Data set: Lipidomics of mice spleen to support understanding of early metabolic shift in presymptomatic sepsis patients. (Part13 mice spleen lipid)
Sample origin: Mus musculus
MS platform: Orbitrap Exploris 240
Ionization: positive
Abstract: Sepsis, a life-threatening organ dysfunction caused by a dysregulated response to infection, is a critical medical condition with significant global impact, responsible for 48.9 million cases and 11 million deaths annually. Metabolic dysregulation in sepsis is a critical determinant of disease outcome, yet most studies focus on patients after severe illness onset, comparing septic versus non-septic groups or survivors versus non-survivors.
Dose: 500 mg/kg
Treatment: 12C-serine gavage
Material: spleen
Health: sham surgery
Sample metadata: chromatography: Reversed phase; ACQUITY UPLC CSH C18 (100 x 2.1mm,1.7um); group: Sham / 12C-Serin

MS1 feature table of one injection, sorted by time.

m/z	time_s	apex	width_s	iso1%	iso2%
686.236	195	3.2e5	3	-	-
549.416	195	3.0e5	4	72	-
687.237	195	2.3e5	3	-	-
391.284	195	6.8e5	3	25	-
632.170	195	5.6e5	3	29	-
464.374	195	4.0e5	5	43	-
566.462	195	3.4e5	3	-	-
537.148	195	3.4e5	5	-	-
304.300	195	2.1e5	44	-	-
447.099	196	1.2e6	3	39	24
503.107	196	1.1e6	4	44	38
559.131	196	8.1e5	3	54	35
575.105	196	7.6e5	3	48	36
413.267	196	4.1e5	4	29	-
415.037	196	3.4e5	4	44	33
482.405	196	2.6e5	43	-	-
436.342	196	2.6e5	4	-	-
438.379	196	2.4e5	33	-	-
324.363	196	2.4e5	6	-	-
976.534	196	2.2e5	3	66	36
582.207	197	1.4e6	4	48	33
596.223	197	5.4e5	5	48	26
360.363	197	4.7e5	46	34	-
425.305	197	2.4e5	3	39	-
524.129	197	1.2e6	4	51	35
507.103	197	7.4e5	4	46	39
656.226	197	6.5e5	7	57	-
778.211	197	6.5e5	4	72	46
527.403	197	2.4e5	5	73	-
470.421	198	7.1e5	4	32	-
568.192	198	6.4e5	3	51	40
521.117	198	4.8e5	4	41	28
552.447	198	2.8e5	3	-	-
688.162	199	2.5e5	7	-	-
522.436	199	2.4e5	3	-	-
744.466	199	2.1e5	3	52	-
414.358	200	4.0e5	3	-	-
402.358	200	2.9e5	5	-	-
763.606	201	2.4e6	3	56	14
241.180	201	1.8e6	3	17	-
388.342	201	1.5e6	3	31	-
602.431	201	3.6e5	3	42	-
301.237	201	3.1e5	3	-	-
529.345	201	2.7e5	3	-	-
593.158	201	4.7e5	4	58	37
588.447	203	5.2e5	4	40	-
593.403	203	3.6e5	3	42	-
644.511	203	2.7e5	3	42	-
778.211	204	2.6e5	6	72	64
452.446	205	8.7e5	4	33	5
340.285	206	4.0e5	4	31	-
297.082	207	1.3e6	4	-	-
355.070	207	8.3e5	4	31	18
299.062	207	6.1e5	4	-	-
759.566	207	3.6e5	5	35	-
461.151	207	3.3e5	4	44	22
298.082	207	2.7e5	4	-	-
499.107	207	2.5e5	3	43	-
506.209	207	2.1e5	4	45	-
521.118	207	7.7e5	3	40	21
593.158	207	7.0e5	4	60	-
656.226	207	6.9e5	4	59	-
431.068	207	6.2e5	4	34	32
670.242	207	4.5e5	5	-	-
611.167	207	2.8e5	4	-	-
649.124	207	2.6e5	4	54	-
429.089	207	2.4e5	4	37	-
684.258	207	2.3e5	4	45	-
281.051	207	2.2e5	5	-	-
658.204	208	1.9e6	3	63	44
538.145	208	1.9e6	4	48	29
595.135	208	1.2e6	3	46	43
635.128	208	8.7e5	3	50	47
672.219	208	8.2e5	3	58	44
651.102	208	7.6e5	3	57	45
686.234	208	2.6e5	3	65	48
744.468	208	2.4e5	3	42	-
523.095	208	2.1e5	3	44	-
800.531	208	2.3e5	3	53	-
756.505	209	3.5e5	4	57	-
812.567	209	3.2e5	4	50	-
512.467	211	6.6e5	4	34	7
558.405	212	4.7e5	4	37	-
690.140	212	2.6e5	3	57	47
473.318	214	1.4e6	4	28	6
518.376	214	4.5e5	4	32	-
532.392	214	2.3e5	4	33	-
368.425	214	2.4e6	5	28	3
584.452	214	9.5e5	4	36	8
589.346	214	2.7e5	7	45	-
566.176	215	2.0e6	4	51	36
299.062	215	8.2e5	5	-	-
580.192	215	4.9e5	4	56	31
559.074	215	3.4e5	3	45	38
503.108	215	3.0e5	3	39	28
281.052	216	2.1e5	5	-	-
355.070	218	4.3e5	5	-	-
478.178	218	4.2e5	4	48	27
362.298	218	1.9e6	5	49	-
694.417	219	3.0e5	4	39	-
688.162	219	2.2e5	5	-	-
562.402	220	1.4e6	4	37	7
489.313	220	5.9e5	4	29	-
534.371	220	3.3e5	4	33	-
759.568	221	2.1e5	9	-	-
481.284	222	1.9e6	4	28	-
560.423	222	1.1e6	3	-	-
497.258	222	1.0e6	4	29	-
546.407	222	8.1e5	3	49	-
502.344	222	6.0e5	3	-	-
403.240	222	4.3e5	3	-	-
490.344	222	3.2e5	3	-	-
517.356	222	2.4e5	3	-	-
729.225	225	2.2e6	5	-	-
884.541	225	9.6e5	6	-	-
359.029	226	2.3e6	4	-	-
519.139	226	1.8e6	5	-	-
388.394	226	1.6e6	63	-	-
225.043	226	1.5e6	4	-	-
743.239	226	1.4e6	5	-	-
746.223	226	1.2e6	6	-	-
227.452	226	1.0e6	5	-	-
268.979	226	8.2e5	4	-	-
633.151	227	1.5e6	4	-	-
521.118	227	1.4e6	4	29	-
634.151	227	1.1e6	4	51	-
656.227	228	1.5e6	4	62	46
651.121	228	3.3e5	3	-	-
554.176	229	2.4e5	32	-	-
274.274	229	2.3e5	25	-	-
558.406	230	2.3e5	4	-	-
304.300	230	2.2e5	54	-	-
499.334	231	1.2e6	6	36	-
544.391	231	5.0e5	5	43	16
512.416	231	2.1e5	40	-	-
759.570	231	2.1e5	4	-	-
354.409	232	1.3e6	5	28	-
814.559	232	2.1e5	5	53	-
419.350	233	3.1e5	5	31	-
669.155	233	2.4e5	4	60	61
774.564	235	2.1e5	5	50	-
360.324	236	1.4e6	5	21	3
860.544	236	6.8e5	5	59	17
560.423	236	5.3e5	4	36	-
422.294	236	5.1e5	4	25	-
321.315	236	4.4e5	4	17	-
487.334	236	3.2e5	4	27	-
376.298	236	2.6e5	5	23	-
697.658	236	2.6e5	4	53	-
340.394	237	2.4e6	4	23	3
691.160	238	5.4e5	5	46	18
886.559	242	3.8e5	5	61	17
822.147	242	7.2e5	5	78	67
371.240	242	3.9e5	5	20	-
593.158	242	3.5e5	4	56	30
439.274	242	2.2e5	5	-	-
586.439	243	2.3e6	4	39	9
513.349	243	1.4e6	4	36	5
669.155	243	1.2e6	4	64	47
760.255	243	9.6e5	5	74	54
706.193	243	8.4e5	3	43	16
746.238	243	4.3e5	5	69	53
558.405	243	4.3e5	4	39	-
672.155	243	2.5e5	4	47	-
732.222	244	1.1e6	5	67	52
709.148	244	4.3e5	5	68	54
572.422	244	3.8e5	4	34	18
836.544	244	1.3e6	7	51	17
819.517	244	2.7e5	5	43	-
725.121	244	2.1e5	5	60	56
538.181	245	8.9e5	5	50	31
398.399	245	5.4e5	5	28	-
543.510	245	2.1e6	5	34	7
852.230	245	4.6e5	5	82	69
529.495	245	3.4e5	4	32	-
515.478	245	3.1e5	5	30	-
492.403	246	1.9e6	5	33	6
270.243	246	4.2e5	4	18	-
508.376	246	3.7e5	5	31	-
460.363	246	2.5e5	5	38	-
595.137	247	1.4e6	4	48	35
705.213	247	1.1e6	7	42	15
730.245	247	9.8e5	5	64	53
505.087	247	5.3e5	4	46	28
297.279	247	4.2e5	5	-	-
707.169	247	3.7e5	5	64	57
723.142	247	3.6e5	4	63	55
577.126	247	2.8e5	5	51	28
675.676	247	2.8e5	4	53	-
685.185	247	2.7e5	5	-	-
686.186	247	2.3e5	5	71	-
471.299	247	2.1e5	3	-	-
312.326	248	5.7e5	4	-	-
503.107	249	5.8e5	5	52	44
373.098	249	2.3e5	5	-	-
209.102	249	2.1e5	3	-	-
624.255	250	2.4e6	4	58	42
202.078	250	1.2e6	6	-	-
1006.767	250	1.1e6	5	55	16
299.062	250	5.5e5	5	20	-
